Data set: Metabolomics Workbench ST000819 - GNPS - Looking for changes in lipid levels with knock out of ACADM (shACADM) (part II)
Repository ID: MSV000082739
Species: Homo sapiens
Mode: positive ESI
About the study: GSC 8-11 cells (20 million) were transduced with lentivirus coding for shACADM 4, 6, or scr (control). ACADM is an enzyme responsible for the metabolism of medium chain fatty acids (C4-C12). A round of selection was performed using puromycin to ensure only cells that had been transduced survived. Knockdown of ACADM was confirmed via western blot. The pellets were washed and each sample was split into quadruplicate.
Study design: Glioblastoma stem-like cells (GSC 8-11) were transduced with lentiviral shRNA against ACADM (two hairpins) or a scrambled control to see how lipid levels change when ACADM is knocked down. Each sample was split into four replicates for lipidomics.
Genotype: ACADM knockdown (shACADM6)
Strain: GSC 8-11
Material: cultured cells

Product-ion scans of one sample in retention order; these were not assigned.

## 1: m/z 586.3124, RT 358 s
- 102.055;4%
- 387.288;100%
- 568.301;6%

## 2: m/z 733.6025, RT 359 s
- 86.099;4%
- 125.000;9%
- 184.072;100%
- 185.075;49%
- 731.207;14%

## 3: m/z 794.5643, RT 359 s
- 184.072;8%
- 577.517;14%
- 578.521;100%
- 604.533;3%
- 605.539;24%
- 736.567;3%
- 777.544;24%
- 794.568;70%

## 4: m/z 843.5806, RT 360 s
- 627.533;100%
- 826.557;16%
- 843.584;16%

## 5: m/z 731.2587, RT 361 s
- 184.073;100%
- 185.077;17%
- 186.076;3%
- 705.583;6%
- 706.531;5%
- 706.591;8%
- 707.539;3%
- 727.587;4%
- 728.567;8%
- 729.574;5%

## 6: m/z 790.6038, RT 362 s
- 184.074;14%
- 605.541;14%
- 649.519;18%
- 732.551;100%

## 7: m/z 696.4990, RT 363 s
- 133.103;1%
- 135.116;1%
- 233.185;1%
- 307.224;32%
- 309.251;2%
- 333.249;6%
- 364.260;4%
- 390.272;16%
- 430.243;3%
- 446.288;2%
- 555.470;15%
- 555.492;2%
- 555.518;2%
- 579.536;3%
- 581.545;18%
- 678.484;7%
- 679.445;4%
- 696.491;100%

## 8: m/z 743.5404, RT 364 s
- 184.073;30%
- 571.467;11%
- 602.514;8%
- 684.463;5%
- 695.463;12%
- 732.551;100%
- 733.553;5%

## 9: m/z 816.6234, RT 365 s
- 184.073;12%
- 627.532;12%
- 733.552;7%
- 758.567;100%
- 816.615;30%

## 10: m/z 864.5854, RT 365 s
- 184.073;9%
- 522.528;8%
- 540.533;20%
- 587.540;7%
- 679.564;100%
- 723.534;6%
- 732.552;6%
- 733.552;34%
- 806.565;38%

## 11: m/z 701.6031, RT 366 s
- 264.268;25%
- 265.271;22%
- 282.279;3%
- 283.281;3%
- 491.500;3%
- 502.497;3%
- 503.501;17%
- 505.515;3%
- 520.508;12%
- 521.511;56%
- 539.521;9%
- 683.562;100%

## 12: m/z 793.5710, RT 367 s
- 577.518;100%
- 604.537;14%
- 776.543;17%
- 793.577;23%

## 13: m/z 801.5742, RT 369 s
- 102.057;17%
- 184.075;5%
- 279.265;4%
- 324.291;12%
- 363.290;11%
- 478.334;4%
- 496.306;6%
- 516.265;4%
- 518.280;4%
- 544.302;36%
- 585.522;91%
- 616.539;6%
- 629.554;7%
- 743.575;6%
- 784.550;100%
- 801.578;100%

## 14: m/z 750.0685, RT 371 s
- 86.097;7%
- 184.073;100%
- 185.076;31%
- 186.076;17%
- 564.531;14%
- 691.533;16%
- 691.552;16%
- 692.530;21%
- 717.607;42%
- 718.609;16%
- 723.561;21%
- 739.542;16%
- 739.571;11%
- 740.564;5%
- 742.516;5%
- 746.546;5%
- 746.565;21%
- 746.591;21%
- 750.073;5%

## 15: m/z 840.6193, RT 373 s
- 184.073;4%
- 653.545;9%
- 654.551;12%
- 655.559;100%
- 699.531;18%
- 782.567;32%

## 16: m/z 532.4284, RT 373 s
- 147.080;1%
- 153.092;1%
- 165.091;4%
- 195.101;1%
- 207.101;30%
- 237.118;1%
- 249.111;10%
- 431.377;1%
- 473.397;7%
- 515.327;1%
- 515.412;1%
- 532.436;100%

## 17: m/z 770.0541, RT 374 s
- 146.983;6%
- 184.072;84%
- 185.076;11%
- 363.288;3%
- 571.480;6%
- 586.483;6%
- 586.515;6%
- 597.471;4%
- 598.468;9%
- 626.521;10%
- 628.529;26%
- 629.508;4%
- 696.478;12%
- 710.468;9%
- 710.496;9%
- 721.447;11%
- 722.479;3%
- 732.538;10%
- 732.557;23%
- 733.543;23%
- 733.572;9%
- 747.564;3%
- 754.533;30%
- 755.538;36%
- 758.524;9%
- 758.571;80%
- 759.575;100%
- 761.564;6%
- 770.051;78%

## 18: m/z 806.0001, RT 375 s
- 184.073;27%
- 732.541;3%
- 746.574;9%
- 747.487;7%
- 747.571;100%
- 758.542;3%
- 759.594;5%
- 784.582;15%
- 785.590;27%
- 786.583;15%

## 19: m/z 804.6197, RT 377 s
- 184.073;13%
- 746.567;100%
- 804.614;32%

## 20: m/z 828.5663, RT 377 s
- 102.056;18%
- 279.268;3%
- 324.289;10%
- 325.292;8%
- 389.304;7%
- 390.306;9%
- 497.306;4%
- 570.316;18%
- 571.317;31%
- 611.538;12%
- 612.541;95%
- 629.545;27%
- 811.565;100%

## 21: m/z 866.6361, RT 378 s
- 184.073;10%
- 589.554;7%
- 605.548;5%
- 606.552;35%
- 679.565;4%
- 680.571;6%
- 681.571;44%
- 808.583;100%
- 849.579;3%

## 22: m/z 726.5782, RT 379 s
- 262.251;22%
- 264.267;8%
- 339.280;4%
- 528.513;12%
- 546.525;36%
- 564.537;7%
- 583.508;5%
- 584.508;4%
- 585.513;24%
- 708.575;100%

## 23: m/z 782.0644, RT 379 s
- 86.097;3%
- 184.071;100%
- 222.010;6%
- 479.328;6%
- 565.558;8%
- 576.489;4%
- 597.465;19%
- 598.494;13%
- 599.488;10%
- 601.511;6%
- 722.479;27%
- 758.554;7%
- 758.574;7%
- 759.555;11%
- 759.569;10%
- 760.542;14%
- 760.585;34%
- 761.578;45%
- 780.546;7%

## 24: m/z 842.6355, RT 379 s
- 184.073;11%
- 657.571;16%
- 784.581;100%

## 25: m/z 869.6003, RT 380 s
- 184.072;3%
- 653.548;100%
- 786.589;4%
- 811.598;7%
- 852.573;19%
- 869.611;51%

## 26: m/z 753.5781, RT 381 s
- 537.523;26%
- 570.521;3%
- 579.534;15%
- 580.540;18%
- 581.539;100%
- 736.547;11%
- 753.568;24%

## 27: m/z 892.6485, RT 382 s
- 184.073;8%
- 606.557;4%
- 615.570;15%
- 834.598;100%
- 875.598;6%
- 892.636;54%

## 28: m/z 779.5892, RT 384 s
- 184.073;6%
- 563.538;100%
- 579.528;5%
- 594.553;7%
- 638.521;35%
- 762.559;44%
- 779.582;86%

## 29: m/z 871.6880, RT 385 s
- 184.072;3%
- 594.552;17%
- 653.538;3%
- 654.554;6%
- 655.561;100%
- 784.583;33%
- 813.602;7%
- 854.582;23%

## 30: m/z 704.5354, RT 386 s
- 184.072;11%
- 563.502;100%
- 704.532;88%

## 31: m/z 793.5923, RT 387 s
- 184.073;13%
- 606.551;4%
- 608.558;11%
- 651.533;9%
- 652.535;100%
- 734.569;5%
- 735.570;52%

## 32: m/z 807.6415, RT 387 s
- 184.073;23%
- 591.532;3%
- 591.556;1%
- 605.555;3%
- 606.562;1%
- 607.546;1%
- 624.501;3%
- 734.567;19%
- 748.504;3%
- 757.546;1%
- 785.592;1%
- 789.631;2%
- 790.547;3%
- 790.576;2%
- 807.633;100%

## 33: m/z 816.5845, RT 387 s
- 184.073;9%
- 631.564;50%
- 675.533;27%
- 758.566;5%
- 816.575;100%

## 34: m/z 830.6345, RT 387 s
- 102.058;4%
- 184.072;26%
- 362.277;3%
- 543.284;5%
- 544.285;4%
- 545.308;7%
- 602.528;4%
- 612.539;8%
- 613.543;10%
- 614.554;36%
- 631.555;23%
- 645.574;13%
- 647.490;5%
- 655.577;3%
- 734.574;5%
- 742.527;3%
- 743.549;6%
- 771.499;10%
- 772.583;100%
- 813.524;6%
- 813.572;40%

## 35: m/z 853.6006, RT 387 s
- 102.056;9%
- 324.286;4%
- 568.298;6%
- 570.314;6%
- 596.330;6%
- 637.554;100%
- 654.559;9%
- 736.575;7%
- 766.565;6%
- 836.578;76%
- 853.601;61%

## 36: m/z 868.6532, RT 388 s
- 184.072;10%
- 683.586;15%
- 810.599;100%

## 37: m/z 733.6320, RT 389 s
- 184.073;100%
- 185.077;31%
- 186.078;12%
- 715.602;4%

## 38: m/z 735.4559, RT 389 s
- 86.098;4%
- 125.000;9%
- 184.073;100%
- 185.075;45%
- 497.342;4%
- 733.216;13%

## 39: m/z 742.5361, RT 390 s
- 184.073;14%
- 601.517;100%
- 742.546;63%

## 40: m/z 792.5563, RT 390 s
- 184.073;40%
- 605.549;6%
- 606.553;7%
- 607.556;39%
- 651.532;100%
- 734.568;91%
